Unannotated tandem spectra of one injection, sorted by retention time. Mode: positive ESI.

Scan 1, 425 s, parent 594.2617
164.068[5]
166.003[5]
261.206[8]
274.133[5]
278.208[9]
388.239[6]
394.212[11]
402.213[6]
422.207[100]
423.212[39]
424.204[26]
425.205[6]
451.181[6]
460.265[21]
461.274[6]
464.215[8]
489.949[5]
492.283[9]
495.236[12]
558.333[22]
576.309[9]
592.344[8]

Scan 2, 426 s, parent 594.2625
386.229[5]
394.208[5]
422.206[100]
423.212[30]
424.204[35]
425.204[12]
457.312[4]
460.267[20]
461.272[6]
492.279[3]
495.236[4]
496.242[5]
558.340[17]
559.341[8]

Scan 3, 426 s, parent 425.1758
145.005[50]
148.050[48]
178.091[65]
182.027[48]
220.936[43]
245.152[49]
256.968[46]
275.109[55]
281.135[49]
288.916[59]
289.924[62]
293.994[50]
294.294[48]
311.905[55]
316.933[43]
354.149[54]
355.926[43]
356.895[65]
362.882[43]
365.197[100]
369.145[48]
385.248[43]

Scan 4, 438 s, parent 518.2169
182.083[62]
194.048[76]
224.122[83]
226.952[72]
239.117[72]
250.083[60]
251.069[97]
314.924[76]
319.112[100]
333.925[90]
378.888[60]
382.301[62]
383.211[64]
388.258[66]
405.873[66]
406.262[62]
421.017[60]
430.192[81]
491.288[64]
515.265[71]
515.321[66]
516.297[59]

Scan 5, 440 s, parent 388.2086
121.092[100]
131.087[81]
149.102[73]
151.055[90]
152.072[87]
153.129[56]
161.054[90]
167.105[56]
180.072[60]
211.206[65]
236.203[65]
242.210[60]
250.191[81]
261.087[56]
282.903[73]
293.203[77]
320.892[79]
321.248[74]
356.197[69]
385.291[53]
386.300[76]
386.368[63]

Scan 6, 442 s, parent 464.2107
109.024[69]
134.089[76]
150.059[82]
178.041[66]
209.783[79]
215.076[65]
230.063[69]
237.201[68]
286.115[66]
288.922[82]
351.212[100]
364.188[69]
374.259[65]
384.210[76]
388.238[73]
405.985[76]
417.204[65]
417.241[69]
419.247[66]
443.660[65]
453.204[84]
461.233[66]

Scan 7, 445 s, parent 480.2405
121.101[10]
133.031[11]
137.040[10]
151.102[10]
199.148[9]
239.210[11]
246.862[10]
276.954[10]
279.905[9]
289.928[10]
306.211[9]
307.183[11]
368.213[14]
380.207[11]
387.830[11]
392.224[9]
415.872[10]
432.904[12]
443.228[10]
444.260[9]
447.200[9]
478.233[100]

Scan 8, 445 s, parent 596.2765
154.002[6]
181.042[6]
235.079[5]
260.200[9]
306.210[9]
352.096[9]
386.232[10]
387.250[5]
388.247[10]
389.243[9]
394.210[7]
416.285[5]
422.206[100]
423.210[27]
424.204[21]
425.206[10]
460.266[26]
464.215[7]
465.186[7]
466.210[5]
495.230[7]
566.251[6]

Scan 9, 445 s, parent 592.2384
132.043[6]
138.086[5]
140.069[7]
218.046[5]
260.146[6]
279.220[5]
322.044[18]
323.045[5]
324.039[7]
335.094[5]
352.076[5]
386.226[13]
392.989[5]
394.213[7]
422.208[100]
423.213[7]
458.284[5]
460.263[10]
478.190[5]
493.215[8]
558.155[6]
590.295[5]

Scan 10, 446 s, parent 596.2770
140.049[3]
278.210[7]
295.057[3]
319.169[3]
325.058[4]
374.224[3]
386.227[4]
388.243[4]
394.216[5]
396.206[3]
422.207[100]
423.208[35]
424.204[33]
425.206[16]
432.275[3]
460.265[23]
461.266[10]
464.221[3]
494.225[3]
495.235[7]
496.233[7]
594.314[5]

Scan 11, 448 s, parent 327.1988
47.037[75]
126.168[100]
135.042[72]
191.107[67]
209.081[72]
228.195[69]
241.001[58]
249.112[98]
255.876[63]
258.096[67]
259.091[58]
261.206[94]
286.311[98]
289.227[61]
295.251[78]
297.320[92]
303.275[61]
310.309[63]
325.001[86]
325.182[61]
325.208[92]
325.658[72]

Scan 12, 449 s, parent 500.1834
107.045[41]
154.034[30]
158.963[35]
168.030[34]
202.091[35]
211.178[34]
223.022[29]
226.947[100]
295.207[34]
310.929[39]
313.197[29]
360.884[30]
362.918[33]
392.185[42]
415.106[30]
497.278[51]
498.389[35]

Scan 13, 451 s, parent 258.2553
69.061[51]
137.099[54]
144.068[56]
148.023[51]
161.085[55]
162.094[51]
163.142[60]
173.999[51]
189.173[50]
197.148[59]
207.175[62]
221.100[65]
224.197[55]
241.122[55]
256.269[100]
256.301[56]

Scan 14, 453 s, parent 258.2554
98.105[8]
121.014[8]
131.936[5]
142.955[8]
149.061[7]
158.931[7]
161.135[6]
163.104[7]
174.149[6]
178.990[6]
180.985[6]
188.984[5]
189.162[7]
197.795[8]
200.161[6]
201.862[8]
238.143[6]
255.739[6]
256.264[100]
256.299[7]

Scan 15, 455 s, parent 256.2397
100.076[71]
102.090[74]
107.084[64]
127.146[62]
128.138[76]
128.950[64]
182.092[90]
183.909[71]
185.185[88]
189.164[81]
194.931[62]
202.029[100]
207.179[78]
212.200[74]
213.050[66]
218.919[72]
223.093[76]
242.893[67]
250.941[79]

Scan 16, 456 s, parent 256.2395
131.090[61]
135.052[57]
140.079[71]
154.962[55]
158.161[70]
168.888[58]
169.043[52]
170.012[63]
172.097[54]
178.985[100]
189.166[53]
197.028[53]
199.008[65]
201.159[55]
211.994[54]
214.915[54]
224.196[55]
232.930[47]
233.934[59]
233.995[43]
236.935[43]
238.183[47]

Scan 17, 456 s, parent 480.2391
133.102[24]
137.099[19]
180.070[23]
189.157[21]
216.922[18]
222.078[21]
240.060[23]
277.826[21]
288.916[20]
290.776[21]
319.148[19]
343.160[18]
371.183[22]
428.173[19]
438.179[21]
441.313[33]
446.104[18]
446.216[19]
462.740[25]
478.227[100]
478.286[19]
480.234[21]

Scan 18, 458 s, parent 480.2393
132.025[17]
153.063[20]
207.172[15]
237.070[19]
254.277[15]
284.932[25]
294.135[16]
301.207[19]
331.244[16]
347.137[17]
363.942[17]
365.203[20]
413.976[21]
429.830[16]
438.091[15]
447.230[16]
448.224[19]
451.732[20]
458.929[16]
477.273[17]
478.233[100]
478.469[15]

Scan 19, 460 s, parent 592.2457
254.020[39]
278.208[49]
300.117[100]
307.217[34]
318.129[39]
319.128[32]
338.084[30]
350.071[34]
362.234[49]
400.213[30]
401.212[32]
422.201[38]
458.250[70]
464.176[49]
466.174[43]
476.224[61]
478.208[30]
492.216[33]
493.225[69]
494.224[59]
556.320[90]
557.324[43]

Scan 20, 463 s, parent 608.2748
118.978[13]
149.113[14]
200.956[13]
242.307[11]
269.077[12]
278.208[12]
279.214[12]
359.699[13]
386.258[15]
422.206[100]
423.210[35]
424.203[26]
446.251[18]
468.171[12]
474.279[24]
478.240[16]
492.280[18]
496.211[12]
504.267[12]
572.355[19]
606.353[12]
606.428[13]

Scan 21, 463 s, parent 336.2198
51.065[12]
109.097[17]
110.095[13]
121.101[15]
137.104[13]
160.036[11]
164.038[17]
169.025[11]
183.001[11]
194.121[16]
195.090[10]
197.138[10]
207.092[10]
222.064[11]
224.067[18]
224.129[100]
273.103[14]
289.150[10]
311.148[14]
321.221[12]
334.239[13]
334.266[11]

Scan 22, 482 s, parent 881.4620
204.062[5]
226.945[6]
267.027[6]
279.191[13]
302.135[29]
316.074[5]
406.216[11]
414.259[7]
419.183[6]
420.191[6]
442.253[17]
443.264[12]
448.186[15]
449.189[7]
478.232[11]
479.225[11]
480.226[12]
540.328[15]
576.307[100]
577.312[55]
578.306[24]
579.311[11]

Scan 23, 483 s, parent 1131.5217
266.019[5]
302.135[29]
384.214[9]
406.210[7]
408.211[7]
442.259[16]
446.215[6]
448.185[12]
449.186[6]
450.181[6]
460.224[7]
477.224[7]
478.229[16]
479.232[7]
480.233[6]
540.324[14]
541.336[8]
576.306[100]
577.308[46]
578.301[45]
578.378[6]
579.303[18]

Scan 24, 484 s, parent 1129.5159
279.192[14]
302.135[25]
303.139[9]
320.103[6]
385.229[6]
406.209[17]
420.190[7]
422.185[7]
442.259[22]
443.262[19]
448.185[21]
450.187[6]
462.198[7]
476.214[6]
477.214[8]
478.231[13]
480.225[6]
540.329[7]
576.303[100]
577.308[46]
578.302[27]
579.306[13]

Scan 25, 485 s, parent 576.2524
266.018[8]
279.194[13]
302.136[100]
303.137[15]
320.101[9]
384.216[6]
406.209[7]
408.212[7]
419.181[12]
420.191[8]
442.257[50]
443.259[10]
448.185[41]
449.187[6]
450.181[16]
460.221[6]
477.225[13]
478.232[26]
479.232[12]
480.231[10]
540.325[19]
541.327[10]

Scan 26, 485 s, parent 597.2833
113.043[70]
172.016[82]
202.012[67]
216.922[65]
228.042[70]
244.172[97]
288.924[68]
299.007[76]
307.197[67]
317.083[74]
325.048[67]
350.195[65]
374.236[64]
386.194[65]
437.164[62]
459.018[73]
496.202[92]
497.253[73]
524.379[71]
564.856[74]
594.283[86]
595.390[100]

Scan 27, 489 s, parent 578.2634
266.019[30]
279.192[49]
302.136[85]
303.141[17]
334.081[22]
370.239[17]
384.217[17]
385.224[20]
406.214[37]
407.211[18]
418.215[25]
419.184[59]
442.257[94]
443.261[27]
448.186[74]
449.187[32]
450.187[30]
477.223[48]
478.233[100]
479.233[41]
480.231[38]
576.306[95]

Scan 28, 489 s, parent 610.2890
132.962[11]
226.954[8]
309.090[9]
360.915[11]
368.104[8]
391.248[8]
394.219[15]
417.250[9]
422.207[100]
423.136[9]
423.210[26]
424.205[49]
425.203[14]
455.028[9]
458.243[12]
474.277[17]
475.265[8]
480.228[9]
495.237[9]
509.252[14]
511.259[9]
528.259[10]

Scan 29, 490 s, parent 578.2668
266.021[13]
279.191[17]
292.226[12]
302.137[44]
334.080[13]
370.234[14]
385.224[18]
406.211[33]
408.206[16]
419.184[23]
420.187[15]
421.187[16]
442.256[100]
443.258[29]
448.186[88]
449.191[30]
450.185[30]
477.223[44]
478.231[82]
479.231[24]
480.229[29]
576.305[22]

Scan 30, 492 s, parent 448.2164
226.956[43]
242.084[58]
243.072[57]
244.203[63]
267.177[44]
292.060[46]
311.934[51]
315.228[49]
321.813[70]
330.762[54]
339.828[54]
387.204[68]
403.304[65]
420.233[100]
422.220[65]
423.231[41]

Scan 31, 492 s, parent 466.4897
164.094[75]
207.034[48]
214.061[53]
263.123[49]
264.931[51]
278.207[49]
293.169[45]
322.963[55]
367.175[47]
440.873[65]
455.189[57]
464.233[100]

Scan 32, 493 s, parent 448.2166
122.095[65]
135.079[57]
153.087[67]
156.989[68]
210.075[68]
226.954[100]
235.146[51]
243.939[54]
268.946[61]
301.165[59]
314.847[55]
337.108[59]
350.806[68]
379.129[58]
383.828[67]
428.037[57]
445.290[48]
445.943[80]
446.243[49]

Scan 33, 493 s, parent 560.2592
187.041[82]
190.048[91]
202.037[100]
205.044[76]
216.035[76]
217.030[83]
220.048[94]
250.065[74]
277.915[74]
291.900[83]
299.138[76]
299.989[80]
356.903[89]
356.930[74]
357.148[74]
371.236[72]
388.246[78]
396.187[82]
414.271[76]
424.225[82]
442.246[78]
520.875[76]

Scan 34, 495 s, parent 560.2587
143.142[49]
149.078[51]
158.968[56]
189.159[66]
202.060[48]
206.053[51]
220.060[66]
220.938[60]
221.941[100]
234.070[53]
289.197[53]
320.119[53]
353.367[49]
386.257[49]
390.225[52]
406.247[59]
408.246[53]
423.225[51]
426.276[51]
512.161[51]
533.315[59]
558.212[52]

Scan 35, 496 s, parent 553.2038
99.080[50]
143.145[50]
158.968[39]
182.034[35]
188.016[42]
200.044[70]
217.058[37]
218.087[40]
226.953[36]
278.101[61]
278.905[40]
318.238[35]
370.193[36]
370.234[61]
388.202[100]
418.888[49]
420.237[72]
424.222[84]
438.247[72]
459.764[38]
524.301[64]
527.993[37]

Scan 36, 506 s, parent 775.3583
156.140[5]
183.060[5]
226.960[6]
243.077[4]
270.973[6]
280.345[6]
288.929[8]
311.224[5]
362.936[4]
372.925[5]
398.881[4]
398.952[6]
399.211[100]
400.213[27]
401.211[19]
402.208[6]
403.200[4]
451.808[4]
455.104[4]
488.871[4]
707.755[5]
748.680[5]

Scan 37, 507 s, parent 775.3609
49.937[8]
157.142[7]
212.125[8]
226.946[12]
303.116[7]
309.195[7]
318.935[7]
363.281[7]
396.722[8]
399.212[100]
400.212[35]
401.202[9]
403.328[7]
432.921[7]
535.915[8]
540.878[7]
684.808[7]
701.696[7]
711.089[7]
711.471[7]
719.781[8]
771.481[10]

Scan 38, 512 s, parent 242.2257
98.097[75]
109.103[66]
113.060[54]
145.898[66]
146.994[54]
162.109[73]
166.047[55]
171.207[52]
195.979[68]
198.141[100]
200.135[62]
222.030[73]
222.909[51]
224.246[61]
225.122[52]

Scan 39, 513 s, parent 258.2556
163.147[46]
165.166[43]
178.984[55]
180.131[55]
180.990[45]
182.129[49]
185.000[72]
196.877[59]
202.111[44]
204.144[51]
215.088[80]
217.150[73]
219.101[79]
243.050[100]
256.269[65]
256.313[55]

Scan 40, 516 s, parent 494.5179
133.086[53]
158.970[52]
214.152[44]
214.913[54]
226.948[79]
286.128[43]
287.763[44]
288.929[100]
310.862[38]
350.880[53]
377.221[51]
385.158[45]
397.125[37]
451.219[41]
473.055[40]

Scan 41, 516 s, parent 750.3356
178.176[8]
226.956[8]
277.961[11]
283.881[8]
285.970[8]
306.900[8]
330.896[9]
386.898[8]
396.860[9]
406.756[11]
453.852[9]
474.931[9]
498.895[8]
543.815[10]
642.301[8]
689.331[8]
693.348[9]
709.378[100]
710.384[32]
711.380[42]
712.389[24]
713.380[13]

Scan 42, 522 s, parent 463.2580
132.985[66]
134.093[61]
135.049[66]
176.986[65]
185.076[65]
192.902[90]
210.121[100]
214.916[65]
264.946[61]
265.734[56]
296.977[63]
302.208[77]
313.880[58]
377.194[68]
383.157[73]
385.818[56]
408.262[63]
419.117[71]
433.198[85]
443.174[76]
450.058[85]
461.303[60]

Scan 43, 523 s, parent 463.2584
150.027[100]
178.044[82]
206.082[88]
213.032[72]
242.288[96]
252.098[82]
327.103[82]
328.922[80]
336.333[98]
430.250[76]
431.162[88]
460.801[100]

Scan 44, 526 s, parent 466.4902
115.113[67]
182.017[49]
288.922[56]
361.955[69]
369.149[58]
372.894[70]
383.165[67]
384.877[48]
393.862[48]
414.162[63]
422.861[52]
424.180[48]
427.115[74]
430.795[48]
435.857[49]
442.192[52]
443.170[51]
450.265[60]
462.859[49]
463.295[100]
464.296[40]

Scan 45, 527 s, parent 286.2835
76.070[4]
113.060[4]
116.107[10]
135.832[4]
138.969[5]
158.156[4]
163.147[4]
212.850[4]
220.935[5]
221.086[4]
222.861[3]
228.905[4]
239.099[3]
253.190[3]
259.030[4]
269.310[5]
270.302[4]
277.013[3]
284.295[100]

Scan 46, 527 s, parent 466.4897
51.049[100]
184.095[100]
186.101[96]
221.083[92]
270.322[84]
307.124[84]
329.251[78]
386.945[90]
417.871[74]
432.784[74]

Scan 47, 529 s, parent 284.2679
90.065[40]
91.983[56]
97.102[53]
102.092[56]
116.110[52]
121.103[56]
135.051[54]
147.973[66]
153.087[48]
174.959[43]
175.006[52]
186.191[46]
206.171[50]
216.928[44]
217.922[57]
241.267[42]
242.249[100]
243.755[47]
247.200[54]
250.941[46]
268.305[43]
282.273[42]

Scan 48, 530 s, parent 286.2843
86.919[5]
88.077[6]
97.102[9]
102.090[6]
113.056[6]
122.055[6]
123.960[6]
125.135[7]
139.909[6]
140.106[6]
147.124[7]
160.043[6]
165.133[7]
180.059[6]
186.182[8]
189.162[7]
206.170[6]
220.930[7]
255.109[7]
272.767[6]
282.960[9]
284.295[100]

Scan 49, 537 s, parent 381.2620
110.107[97]
144.073[64]
147.127[77]
226.953[62]
230.265[66]
238.921[72]
239.238[77]
241.122[74]
295.840[62]
314.840[70]
317.207[69]
323.228[100]
331.212[66]
332.313[61]
337.126[80]
338.340[70]
339.146[61]
344.979[62]
345.193[87]
348.852[69]
379.129[70]
379.281[85]

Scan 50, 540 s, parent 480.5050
174.110[35]
185.136[35]
256.264[30]
256.296[35]
350.802[30]
351.134[29]
388.858[27]
413.316[37]
443.276[69]
446.856[32]
455.278[27]
461.246[30]
476.017[26]
477.337[21]
478.231[100]
478.542[35]

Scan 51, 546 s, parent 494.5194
102.975[61]
242.289[68]
242.923[86]
247.219[72]
253.111[90]
270.321[81]
288.915[65]
335.036[63]
362.928[84]
373.763[72]
397.749[61]
401.719[79]
424.339[65]
458.362[70]
465.319[84]
474.780[100]
475.274[74]
492.030[68]
492.548[96]

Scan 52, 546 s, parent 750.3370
226.953[7]
230.012[10]
278.898[9]
288.912[7]
343.141[8]
362.925[8]
382.831[7]
385.241[7]
503.801[8]
571.139[10]
588.595[7]
614.169[7]
680.739[8]
695.343[16]
696.356[14]
709.378[100]
710.386[52]
711.253[7]
711.378[56]
712.382[31]
714.818[7]
746.411[7]

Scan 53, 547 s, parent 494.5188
174.112[51]
186.106[40]
189.044[47]
203.914[45]
219.090[38]
220.929[42]
226.950[100]
273.093[52]
288.922[63]
292.924[52]
356.905[50]
362.922[36]
372.256[37]
374.721[51]
381.303[40]
382.836[46]
385.237[43]
400.185[50]
412.046[47]
428.296[53]
492.546[87]
492.821[38]

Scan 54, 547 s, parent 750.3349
158.968[7]
200.950[7]
226.952[14]
333.072[8]
414.859[7]
474.936[7]
480.582[8]
509.584[7]
517.149[8]
533.779[7]
627.012[9]
641.833[8]
693.348[11]
694.357[13]
695.353[7]
709.381[100]
710.383[70]
710.444[8]
711.376[59]
712.383[22]
713.385[13]
746.843[9]

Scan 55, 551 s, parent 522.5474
184.890[41]
226.956[47]
229.234[49]
249.923[38]
250.175[39]
271.310[37]
287.315[48]
318.327[39]
325.137[45]
340.775[40]
382.126[43]
388.848[38]
411.873[49]
413.267[39]
452.197[66]
457.552[53]
506.525[39]
510.006[53]
519.305[43]
519.945[69]
520.582[100]
520.648[42]

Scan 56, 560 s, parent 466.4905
213.038[100]
226.952[64]
230.268[64]
238.177[79]
242.280[76]
243.945[95]
271.323[85]
294.878[79]
317.025[98]
385.217[71]
387.266[76]
403.827[69]
413.162[74]
423.123[76]
424.487[67]
431.212[62]
463.295[64]
464.731[90]

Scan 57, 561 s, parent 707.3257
114.050[48]
195.145[51]
226.952[76]
228.947[49]
252.873[46]
298.178[63]
341.342[77]
357.245[51]
362.927[83]
371.155[54]
385.229[75]
424.913[60]
430.918[49]
466.544[100]
500.909[63]
569.828[54]
571.810[49]
632.726[49]
669.303[56]
681.450[57]
705.427[50]
705.492[71]

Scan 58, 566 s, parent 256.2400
116.916[85]
143.102[83]
146.962[64]
149.185[86]
157.082[100]
178.993[62]
181.086[69]
207.175[83]
220.048[71]
225.137[62]
233.052[69]
239.256[74]
254.287[69]

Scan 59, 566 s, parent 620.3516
144.077[56]
194.936[49]
226.953[100]
263.142[41]
336.925[48]
340.354[56]
365.305[56]
408.862[56]
414.859[49]
414.891[56]
420.238[47]
448.915[48]
449.172[67]
466.023[64]
468.833[59]
470.208[48]
520.571[45]
522.584[51]
609.917[47]
617.429[70]
617.596[48]
618.418[43]

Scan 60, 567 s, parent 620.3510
226.957[36]
287.109[31]
362.929[63]
363.198[38]
386.236[30]
430.907[34]
440.890[32]
474.412[32]
549.366[32]
552.856[42]
556.859[31]
579.315[30]
585.385[35]
587.404[37]
609.417[37]
609.918[86]
617.355[84]
617.413[50]
617.928[100]
618.378[31]
618.437[70]
618.511[39]

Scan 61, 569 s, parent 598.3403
158.963[52]
177.108[66]
216.922[62]
226.953[100]
277.169[52]
329.248[68]
340.349[54]
344.772[54]
353.214[68]
358.819[62]
382.827[54]
391.928[51]
431.940[51]
449.024[73]
458.988[69]
464.877[51]
535.394[59]
561.852[93]
571.853[63]
588.411[68]
590.739[54]
596.432[56]

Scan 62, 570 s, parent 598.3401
126.902[36]
133.086[30]
158.963[61]
175.950[33]
226.952[100]
231.099[31]
288.922[34]
311.923[44]
350.213[46]
472.813[29]
498.895[47]
526.284[32]
527.339[31]
527.856[31]
563.367[35]
569.139[29]
581.467[31]
587.388[38]
587.929[47]
588.412[35]
595.363[44]
596.426[77]

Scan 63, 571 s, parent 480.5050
159.068[44]
173.019[43]
243.296[43]
262.926[38]
270.279[48]
287.251[37]
291.156[46]
315.872[38]
343.218[37]
364.773[45]
371.154[42]
383.465[37]
399.934[48]
423.889[40]
429.289[40]
435.940[52]
437.021[37]
443.300[43]
478.233[100]
478.493[58]
478.564[40]
478.747[48]

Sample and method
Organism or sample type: Cyanobacteria
Mass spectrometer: maXis
Study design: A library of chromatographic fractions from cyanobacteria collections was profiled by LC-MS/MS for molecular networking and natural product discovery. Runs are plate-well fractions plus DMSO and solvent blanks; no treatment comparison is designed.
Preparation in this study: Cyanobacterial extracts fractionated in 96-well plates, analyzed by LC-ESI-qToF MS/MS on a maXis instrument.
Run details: method: LC-ESI-qToF MS/MS, maXis
Data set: Cyanobacteria
